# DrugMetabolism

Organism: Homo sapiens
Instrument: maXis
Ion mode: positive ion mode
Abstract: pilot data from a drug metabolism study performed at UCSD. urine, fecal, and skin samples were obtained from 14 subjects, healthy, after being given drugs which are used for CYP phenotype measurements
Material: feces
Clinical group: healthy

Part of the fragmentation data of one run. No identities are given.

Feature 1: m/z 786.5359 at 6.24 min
101.095  4; 123.053  4; 167.093  5; 175.089  4; 175.141  6; 215.145  16; 243.151  4; 244.163  5; 255.156  4; 276.229  5; 353.263  4; 365.122  4; 366.135  5; 438.121  4; 445.240  4; 463.109  4; 486.531  5; 512.132  5; 516.971  5; 532.716  4; 613.436  4; 621.438  4; 623.473  4; 623.944  5; 645.377  4; 707.197  4; 709.030  6; 723.810  5; 728.100  4; 783.554  6; 783.618  6; 783.872  10; 784.049  8; 784.181  4; 784.557  10; 786.535  100

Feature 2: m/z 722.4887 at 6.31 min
87.036  4; 99.079  13; 116.076  10; 121.101  5; 137.108  10; 157.125  6; 166.124  14; 175.130  5; 233.177  11; 280.704  9; 291.219  9; 337.105  8; 349.254  4; 355.127  4; 365.160  4; 439.200  19; 440.218  11; 466.326  5; 481.955  4; 495.265  17; 496.264  5; 551.327  37; 552.340  13; 553.340  8; 607.397  59; 608.389  28; 657.508  4; 663.455  100; 663.649  5; 664.458  54; 665.459  9; 684.449  4; 685.435  36; 686.445  12; 719.500  6; 719.618  6

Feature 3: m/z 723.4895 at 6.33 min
101.096  2; 102.087  4; 108.083  3; 117.088  6; 177.109  2; 257.092  3; 291.221  4; 307.116  3; 311.183  2; 327.079  7; 337.170  2; 363.164  2; 383.142  5; 439.200  12; 480.822  2; 495.268  22; 496.274  5; 497.262  2; 517.708  3; 551.330  21; 552.336  14; 553.336  5; 607.388  44; 608.394  23; 609.399  3; 657.438  2; 663.451  100; 663.549  3; 664.457  54; 665.456  13; 666.434  2; 667.474  2; 685.438  41; 686.445  9; 719.491  2; 721.930  2

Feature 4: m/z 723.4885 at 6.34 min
117.090  3; 159.149  2; 166.128  1; 173.087  2; 175.133  2; 195.163  2; 233.177  3; 234.177  2; 383.142  5; 439.205  10; 440.196  3; 441.152  1; 495.267  31; 495.335  2; 496.275  7; 497.259  2; 551.327  35; 552.334  13; 553.346  3; 607.392  41; 607.469  2; 607.493  2; 608.392  8; 609.402  2; 610.393  1; 663.453  100; 663.583  2; 664.452  41; 665.459  15; 665.515  2; 666.453  2; 685.333  2; 685.438  46; 686.443  12; 687.423  1; 721.951  1

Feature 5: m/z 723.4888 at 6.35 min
117.089  2; 175.133  3; 327.078  4; 383.140  5; 384.144  2; 439.205  5; 440.205  2; 495.267  14; 496.269  4; 551.330  24; 552.272  1; 552.335  5; 553.339  2; 607.393  33; 608.391  11; 609.426  2; 663.454  100; 663.531  1; 664.455  42; 665.459  13; 666.476  2; 685.435  31; 686.439  14

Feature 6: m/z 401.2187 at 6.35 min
115.962  19; 116.968  7; 117.958  28; 127.081  7; 131.977  7; 163.072  22; 190.890  10; 208.059  7; 229.919  10; 274.934  10; 280.082  12; 300.166  8; 303.245  7; 318.993  9; 325.990  8; 334.962  7; 336.059  8; 337.991  24; 348.007  11; 352.680  100; 353.181  45; 353.679  44; 357.994  8; 360.197  10; 360.693  7; 367.003  17; 368.005  12; 375.702  8; 378.008  11; 381.204  8; 387.011  7; 389.709  21; 390.206  33; 396.958  8; 399.215  14; 399.315  35

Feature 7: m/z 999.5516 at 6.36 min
115.074  1; 159.087  2; 159.140  1; 331.146  1; 337.106  100; 338.110  24; 338.202  2; 339.111  4; 356.059  2; 452.788  1; 457.213  1; 498.018  1; 499.113  2; 532.076  2; 599.036  1; 601.266  2; 668.295  1; 672.900  2; 685.442  14; 686.435  5; 715.833  1; 728.456  1; 815.549  1; 867.573  2; 971.952  1; 977.090  1

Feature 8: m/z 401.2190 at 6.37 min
102.093  7; 113.058  8; 115.964  12; 117.959  9; 147.115  7; 161.963  9; 163.083  10; 191.149  8; 200.081  9; 298.981  10; 299.972  7; 328.007  8; 331.955  7; 339.988  9; 347.986  15; 350.997  7; 352.683  100; 352.951  7; 353.181  39; 353.677  49; 354.180  60; 354.680  7; 355.897  7; 357.992  15; 361.681  7; 367.997  61; 373.188  8; 377.008  12; 378.002  21; 378.996  12; 387.010  11; 388.016  9; 389.204  9; 390.711  21; 399.263  10; 399.311  35

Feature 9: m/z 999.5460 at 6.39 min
75.039  1; 117.090  2; 159.137  2; 175.132  4; 227.006  1; 233.172  2; 234.184  1; 253.193  2; 271.203  2; 336.259  2; 337.105  100; 337.937  1; 338.067  5; 338.110  17; 339.102  2; 341.267  1; 387.082  2; 387.304  1; 575.111  1; 576.920  2; 591.060  1; 601.453  2; 627.176  1; 663.486  2; 664.435  3; 685.427  18; 686.447  5; 686.484  1; 687.447  5; 703.424  1; 799.144  1; 931.722  2; 936.012  1; 938.943  2; 961.093  1; 975.071  1

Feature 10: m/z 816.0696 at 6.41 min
99.079  9; 101.088  7; 108.085  6; 153.035  5; 157.101  7; 173.078  7; 186.125  6; 215.148  9; 225.034  5; 235.159  6; 244.180  8; 302.212  7; 306.872  8; 337.099  13; 353.233  5; 371.242  5; 373.104  5; 375.046  5; 389.246  6; 427.298  6; 429.079  5; 505.334  7; 507.399  6; 551.332  8; 554.368  7; 556.947  5; 607.362  7; 663.471  10; 664.514  5; 679.444  9; 727.992  7; 812.032  5; 813.077  5; 814.453  5; 814.547  20; 816.064  100

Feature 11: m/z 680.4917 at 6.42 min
81.032  3; 157.101  3; 302.707  4; 305.873  6; 321.205  3; 332.737  3; 337.106  34; 338.108  17; 339.113  3; 349.185  3; 355.168  3; 363.155  3; 365.139  100; 365.944  3; 366.139  29; 367.134  5; 371.095  3; 380.249  6; 383.148  8; 405.357  6; 416.021  3; 438.806  3; 439.203  4; 439.280  4; 440.212  3; 465.322  5; 472.997  4; 551.323  5; 552.334  3; 553.335  3; 601.342  3; 607.398  9; 649.601  3; 663.448  18; 664.450  7; 665.461  4

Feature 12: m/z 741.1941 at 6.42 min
147.060  7; 149.043  10; 151.042  11; 166.129  6; 167.053  13; 175.131  7; 225.047  16; 239.099  32; 265.026  6; 281.051  28; 282.049  14; 283.047  8; 285.012  8; 299.063  100; 300.062  43; 301.059  25; 341.024  14; 355.069  46; 356.067  8; 359.032  54; 360.031  16; 361.027  14; 369.137  9; 415.036  14; 416.037  17; 417.039  6; 429.087  42; 430.086  18; 431.084  14; 434.304  13; 446.117  9; 495.266  6; 503.110  71; 504.112  35; 505.108  28; 506.111  6

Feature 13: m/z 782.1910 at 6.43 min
115.077  9; 149.057  12; 195.092  10; 197.138  8; 223.063  9; 225.041  9; 227.059  7; 227.202  7; 285.040  12; 286.008  7; 299.064  13; 301.070  7; 337.125  19; 355.079  13; 356.068  19; 357.067  21; 357.210  15; 358.080  8; 371.100  14; 373.102  11; 409.333  8; 419.340  8; 430.086  13; 431.099  10; 433.101  7; 439.232  12; 446.133  14; 447.111  10; 447.144  7; 500.922  7; 519.375  7; 531.351  7; 541.331  8; 551.321  7; 607.414  7; 782.184  100

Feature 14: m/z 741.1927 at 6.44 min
147.064  8; 149.045  9; 150.043  7; 167.054  8; 207.032  4; 221.083  18; 225.043  10; 239.096  15; 240.094  9; 281.052  11; 283.055  6; 285.012  6; 299.014  4; 299.062  100; 300.064  25; 301.060  12; 307.276  4; 341.013  7; 342.015  4; 344.974  4; 355.070  27; 356.076  14; 359.031  34; 361.019  9; 415.040  13; 416.046  5; 417.026  7; 429.089  34; 430.086  18; 431.085  9; 496.322  4; 503.106  59; 504.107  26; 505.106  17; 506.109  4; 666.279  5

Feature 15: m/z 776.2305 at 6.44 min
95.083  8; 144.066  7; 148.068  7; 207.028  9; 223.069  43; 225.041  15; 268.993  8; 281.052  32; 285.011  32; 297.082  15; 298.090  12; 299.065  14; 300.058  28; 317.106  10; 337.113  12; 355.072  100; 356.074  17; 357.069  21; 359.031  32; 360.034  10; 361.020  16; 371.070  9; 371.104  41; 372.102  40; 373.092  8; 402.933  8; 429.093  25; 430.090  11; 445.125  35; 446.117  7; 503.101  13; 519.132  9; 520.122  8; 607.387  12; 608.415  9; 776.229  7

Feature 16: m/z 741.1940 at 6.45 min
149.047  11; 167.057  10; 195.147  6; 204.156  7; 221.090  14; 225.043  10; 239.096  12; 262.259  12; 265.307  8; 281.054  26; 285.007  7; 295.107  9; 299.062  100; 300.063  28; 301.054  6; 342.013  6; 344.973  12; 355.072  16; 356.075  7; 359.030  30; 360.038  8; 415.043  20; 416.035  9; 429.087  40; 430.088  23; 431.084  12; 433.044  8; 433.293  6; 445.123  11; 503.056  7; 503.112  52; 504.103  30; 505.115  24; 506.119  6; 721.477  8; 729.000  6

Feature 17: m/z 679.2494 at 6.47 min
108.083  2; 155.105  3; 162.965  2; 216.125  2; 233.176  2; 237.002  3; 288.877  2; 333.196  3; 337.108  29; 338.111  10; 339.104  2; 363.172  4; 365.138  100; 366.141  16; 375.179  2; 426.935  3; 438.791  3; 443.353  2; 491.243  2; 520.398  2; 551.336  2; 554.143  3; 554.877  2; 558.042  2; 564.364  2; 569.480  2; 607.387  2; 607.878  2; 613.548  2; 621.322  2; 659.181  2; 661.001  2; 663.473  7; 664.460  11; 665.452  2; 676.420  2

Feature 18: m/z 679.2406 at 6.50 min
101.095  2; 241.137  4; 257.896  2; 262.258  3; 300.784  2; 313.195  4; 337.106  63; 338.107  14; 339.115  3; 365.138  100; 365.199  3; 366.146  11; 367.142  7; 414.026  2; 425.930  3; 426.212  2; 443.430  3; 496.848  3; 500.018  2; 531.383  2; 540.641  2; 558.007  4; 584.919  2; 598.558  2; 608.416  2; 618.874  3; 662.698  3; 662.798  2; 663.458  3; 665.443  2; 675.560  2; 677.449  3

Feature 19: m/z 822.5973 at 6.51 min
89.057  9; 99.079  15; 101.094  16; 108.084  16; 115.074  16; 117.091  50; 137.105  26; 159.140  14; 166.132  14; 173.071  12; 175.132  100; 195.150  18; 204.154  48; 224.064  13; 233.178  65; 258.155  9; 262.201  34; 287.707  12; 290.245  10; 291.219  39; 320.251  16; 337.102  20; 338.104  11; 349.202  10; 349.259  9; 355.062  10; 483.351  19; 543.393  9; 597.322  11; 623.032  9; 657.473  17; 715.537  10; 737.031  9; 765.007  9; 779.269  9; 818.640  9

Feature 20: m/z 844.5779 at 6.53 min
136.095  5; 157.124  5; 175.137  10; 182.077  4; 211.082  5; 215.020  4; 234.087  5; 244.154  4; 256.128  4; 263.087  4; 286.859  5; 289.191  6; 321.921  5; 333.213  4; 337.104  9; 339.132  5; 354.235  4; 360.239  7; 365.150  4; 408.200  4; 422.967  6; 503.318  7; 561.353  4; 655.527  4; 737.526  4; 748.855  4; 751.167  5; 757.344  5; 781.024  5; 798.936  4; 829.483  4; 841.916  4; 842.072  6; 842.118  5; 842.600  10; 844.578  100

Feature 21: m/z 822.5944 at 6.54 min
81.029  9; 87.039  14; 97.064  17; 99.078  21; 101.093  14; 108.084  34; 115.075  15; 117.088  67; 118.092  11; 137.105  51; 157.124  43; 159.139  13; 166.129  19; 174.122  10; 175.132  67; 195.149  24; 196.136  10; 201.019  11; 204.155  70; 215.162  10; 231.157  9; 233.176  100; 234.179  18; 247.823  11; 262.195  46; 289.204  12; 291.214  64; 337.104  20; 349.254  19; 365.130  10; 367.263  14; 379.289  10; 465.336  11; 483.361  9; 773.550  10; 778.522  10

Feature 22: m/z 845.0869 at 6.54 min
146.113  5; 215.045  6; 233.163  6; 233.191  5; 244.158  5; 245.172  5; 311.219  5; 313.998  6; 331.203  4; 332.218  5; 371.103  4; 387.164  4; 389.264  5; 390.273  3; 442.242  4; 474.866  4; 505.344  4; 511.400  5; 513.844  6; 559.064  5; 583.056  5; 603.410  5; 624.302  4; 627.642  5; 714.901  4; 724.016  6; 729.861  5; 737.502  4; 769.332  5; 777.695  5; 783.034  4; 841.610  8; 842.105  9; 842.611  9; 843.569  27; 845.077  100

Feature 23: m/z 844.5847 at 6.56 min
124.086  7; 157.104  7; 245.841  6; 253.846  6; 255.139  7; 262.191  5; 291.199  6; 331.218  8; 331.731  8; 338.107  8; 361.132  7; 374.137  8; 394.725  5; 413.380  6; 450.922  7; 452.277  6; 458.254  7; 467.823  5; 567.160  5; 620.313  5; 621.420  8; 651.457  6; 664.613  9; 677.440  10; 761.316  5; 794.533  5; 812.003  5; 821.952  7; 833.790  6; 834.085  5; 841.137  13; 841.386  5; 841.572  5; 842.067  6; 842.603  24; 844.586  100

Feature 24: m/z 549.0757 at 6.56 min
97.062  33; 108.082  100; 117.088  44; 151.147  28; 166.120  31; 179.002  21; 195.142  24; 233.023  27; 233.178  21; 261.137  26; 276.781  30; 290.007  22; 296.271  30; 298.342  50; 298.913  26; 299.091  23; 305.135  23; 323.145  28; 347.243  29; 367.278  26; 381.177  22; 383.036  20; 395.978  28; 413.014  19; 422.906  20; 436.202  29; 440.965  26; 493.959  20; 505.827  23; 517.466  42; 529.413  22; 533.217  22; 546.539  26; 547.364  24

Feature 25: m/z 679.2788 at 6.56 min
97.064  2; 215.866  2; 221.119  2; 279.197  3; 301.138  2; 305.843  2; 309.281  2; 337.104  44; 338.082  3; 338.111  22; 340.117  2; 354.989  2; 358.799  2; 363.179  2; 365.136  100; 366.141  20; 366.202  3; 367.149  4; 375.120  3; 409.024  2; 439.049  3; 485.686  3; 493.045  2; 499.364  2; 518.940  2; 567.211  2; 570.643  3; 592.336  2; 598.009  2; 615.296  2; 654.037  2; 660.633  2; 664.451  2; 675.438  2; 675.554  2; 677.369  2

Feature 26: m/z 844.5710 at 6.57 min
87.039  4; 101.093  4; 118.088  3; 186.124  9; 215.140  4; 221.021  3; 282.134  5; 302.209  6; 303.212  3; 331.225  6; 349.259  9; 365.131  3; 367.221  4; 389.270  4; 389.317  4; 407.987  3; 409.948  3; 438.234  4; 438.773  3; 447.294  6; 451.318  4; 487.099  4; 506.329  4; 510.096  3; 541.024  5; 619.422  7; 680.368  4; 733.758  4; 737.496  5; 738.500  3; 780.624  4; 798.755  5; 833.613  4; 842.127  5; 842.591  11; 844.579  100

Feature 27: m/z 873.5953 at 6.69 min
213.136  8; 233.174  7; 277.186  6; 296.197  9; 337.099  7; 345.923  7; 355.074  6; 362.263  9; 379.333  5; 391.243  6; 442.276  5; 451.015  6; 466.940  6; 515.783  7; 522.969  6; 551.054  6; 562.360  5; 573.033  6; 577.361  6; 594.138  6; 596.652  7; 621.330  5; 621.426  6; 622.416  8; 646.062  6; 650.968  6; 810.864  7; 812.953  6; 824.109  6; 843.376  6; 843.622  8; 870.695  6; 871.144  8; 871.463  6; 871.619  12; 873.602  100

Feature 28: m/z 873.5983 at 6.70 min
166.129  14; 178.038  5; 225.117  6; 244.168  9; 269.137  5; 277.009  9; 290.195  7; 302.706  8; 323.290  7; 326.853  5; 327.151  5; 331.228  7; 334.201  7; 349.250  7; 365.140  7; 371.110  6; 372.235  8; 403.087  7; 410.044  7; 450.297  5; 461.052  5; 476.350  8; 493.098  7; 497.764  6; 590.355  7; 612.427  10; 653.004  5; 688.967  6; 711.709  6; 725.984  5; 752.994  5; 806.914  8; 853.996  7; 870.117  5; 871.632  13; 873.595  100

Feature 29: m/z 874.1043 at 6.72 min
127.074  4; 157.128  4; 163.067  3; 175.135  5; 186.123  6; 191.906  4; 209.134  3; 209.189  5; 210.898  6; 215.123  4; 233.021  6; 244.165  6; 249.976  8; 337.101  5; 337.985  3; 338.854  3; 418.443  4; 465.346  3; 485.670  3; 534.079  3; 538.334  3; 619.404  5; 621.401  4; 623.468  4; 630.932  4; 686.558  3; 706.975  4; 719.486  4; 787.912  3; 853.592  4; 870.638  11; 871.089  9; 871.661  8; 872.117  6; 872.584  6; 874.101  100

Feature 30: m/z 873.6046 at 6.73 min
117.083  6; 157.123  7; 212.073  4; 215.126  5; 233.166  5; 244.161  6; 293.200  5; 363.880  5; 364.258  8; 378.268  4; 447.071  4; 487.080  5; 508.010  4; 539.014  4; 554.066  4; 560.989  5; 619.613  4; 621.428  9; 629.305  5; 631.003  4; 689.897  6; 738.483  3; 739.485  3; 739.521  5; 745.999  4; 756.744  4; 788.659  4; 793.978  4; 795.490  3; 796.565  4; 798.991  5; 810.867  4; 833.433  3; 871.124  9; 871.625  8; 873.599  100

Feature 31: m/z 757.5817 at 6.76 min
117.091  6; 135.107  5; 199.105  5; 209.095  6; 215.140  11; 227.198  7; 233.176  8; 239.088  5; 243.995  7; 265.123  7; 286.894  5; 311.954  6; 321.247  9; 336.886  8; 337.104  15; 381.326  5; 395.379  5; 409.255  9; 438.278  7; 445.227  7; 467.308  12; 496.818  6; 504.777  6; 542.020  8; 560.934  7; 583.903  8; 605.115  5; 622.049  6; 628.920  5; 663.436  6; 672.055  5; 701.576  10; 743.696  5; 753.644  5; 755.433  5; 757.571  100

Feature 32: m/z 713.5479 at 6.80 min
85.097  4; 117.086  5; 151.059  6; 166.129  6; 174.951  6; 175.133  5; 178.998  4; 213.010  6; 227.202  10; 235.158  6; 254.852  5; 262.186  5; 271.051  5; 280.095  5; 306.283  5; 319.076  5; 357.865  5; 366.128  5; 379.073  4; 396.956  5; 411.375  5; 430.952  4; 436.834  7; 544.044  5; 546.208  5; 637.297  5; 645.704  5; 650.385  4; 658.417  4; 668.523  6; 676.770  5; 677.468  5; 696.054  5; 697.176  5; 711.162  6; 713.549  100

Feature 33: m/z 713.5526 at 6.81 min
157.122  4; 175.131  3; 178.169  3; 186.122  6; 209.918  3; 215.143  5; 217.016  5; 235.194  4; 305.188  3; 326.853  4; 337.105  3; 348.711  4; 364.921  3; 365.142  6; 367.134  4; 369.138  3; 381.285  6; 439.253  3; 458.971  4; 468.226  4; 513.410  4; 523.325  5; 528.936  3; 554.447  5; 563.369  5; 583.642  6; 610.975  5; 628.039  4; 628.866  3; 647.889  4; 649.945  5; 665.945  4; 670.025  3; 670.057  4; 674.995  3; 713.557  100

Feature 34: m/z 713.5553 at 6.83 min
127.072  7; 137.105  5; 190.905  7; 227.199  6; 264.919  5; 299.085  5; 313.286  7; 320.147  5; 336.084  4; 365.137  8; 366.122  5; 368.151  5; 400.211  6; 440.969  6; 469.834  5; 505.327  4; 520.118  6; 560.943  6; 581.469  5; 603.945  5; 611.057  5; 622.075  4; 627.965  8; 632.033  8; 638.274  5; 638.988  4; 661.069  10; 669.980  9; 673.374  5; 689.824  5; 691.734  6; 698.289  11; 705.619  5; 711.375  5; 711.753  6; 713.552  100

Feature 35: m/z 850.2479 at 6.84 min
157.110  11; 166.123  8; 223.062  19; 225.046  14; 227.042  10; 233.174  12; 235.017  7; 239.095  12; 281.048  11; 285.013  16; 297.084  21; 299.062  24; 337.105  15; 341.024  17; 349.255  8; 355.073  57; 356.071  23; 357.071  13; 358.068  11; 359.039  11; 360.258  8; 371.102  100; 372.106  33; 373.090  18; 407.295  8; 429.090  28; 430.101  9; 431.105  13; 445.118  35; 446.124  29; 447.115  13; 503.119  12; 519.138  11; 520.137  9; 815.209  10; 850.250  20

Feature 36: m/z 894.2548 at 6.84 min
117.086  8; 223.074  7; 225.043  7; 239.105  9; 281.054  11; 285.012  15; 297.087  14; 298.083  6; 299.059  24; 300.059  7; 313.200  6; 326.975  8; 341.023  8; 355.070  100; 356.070  20; 357.068  18; 359.029  12; 360.027  9; 361.019  6; 371.104  75; 372.100  11; 373.110  9; 415.037  10; 416.029  6; 429.093  38; 430.087  9; 431.091  5; 445.117  32; 446.115  10; 447.125  15; 503.115  12; 577.130  7; 593.170  6; 661.802  5; 738.511  6; 876.253  6

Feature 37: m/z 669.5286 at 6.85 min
133.074  8; 149.041  4; 155.012  4; 267.259  5; 268.881  7; 281.051  4; 282.271  7; 311.340  6; 328.016  5; 330.102  6; 337.120  4; 349.046  4; 352.148  6; 356.066  4; 357.162  4; 359.026  5; 367.144  6; 378.988  5; 392.326  7; 450.031  4; 461.317  4; 500.916  8; 538.961  5; 579.849  4; 647.085  10; 656.498  4; 666.623  5; 667.064  4; 667.390  4; 669.528  100

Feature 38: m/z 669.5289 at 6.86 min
119.082  5; 135.921  6; 157.120  8; 176.135  6; 176.997  6; 191.064  10; 226.043  5; 250.856  7; 311.291  6; 321.902  6; 337.072  9; 338.104  7; 355.044  5; 357.109  8; 372.899  5; 401.169  5; 469.351  5; 470.979  9; 492.972  6; 496.996  8; 528.945  7; 532.003  10; 533.086  6; 540.789  8; 613.210  6; 617.060  8; 617.893  6; 623.608  6; 624.488  6; 630.663  6; 643.574  9; 643.636  6; 645.978  5; 657.686  7; 667.538  7; 669.526  100

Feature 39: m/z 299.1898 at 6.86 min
101.055  91; 109.100  100; 151.113  67; 169.124  61; 175.983  79; 233.905  94; 239.156  82; 273.985  51; 283.174  61; 297.239  48

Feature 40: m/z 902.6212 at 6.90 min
190.021  6; 233.179  6; 273.189  9; 281.050  8; 331.227  10; 337.106  5; 353.318  7; 374.049  10; 406.058  8; 463.987  7; 483.233  6; 506.343  6; 531.013  7; 557.992  8; 558.943  6; 663.098  7; 674.526  10; 705.014  9; 736.944  9; 789.798  6; 800.933  6; 817.992  6; 835.924  7; 840.897  7; 858.855  8; 859.010  6; 861.031  7; 861.747  6; 881.542  6; 897.150  6; 898.711  10; 899.617  10; 899.661  7; 900.981  8; 901.063  7; 902.628  100
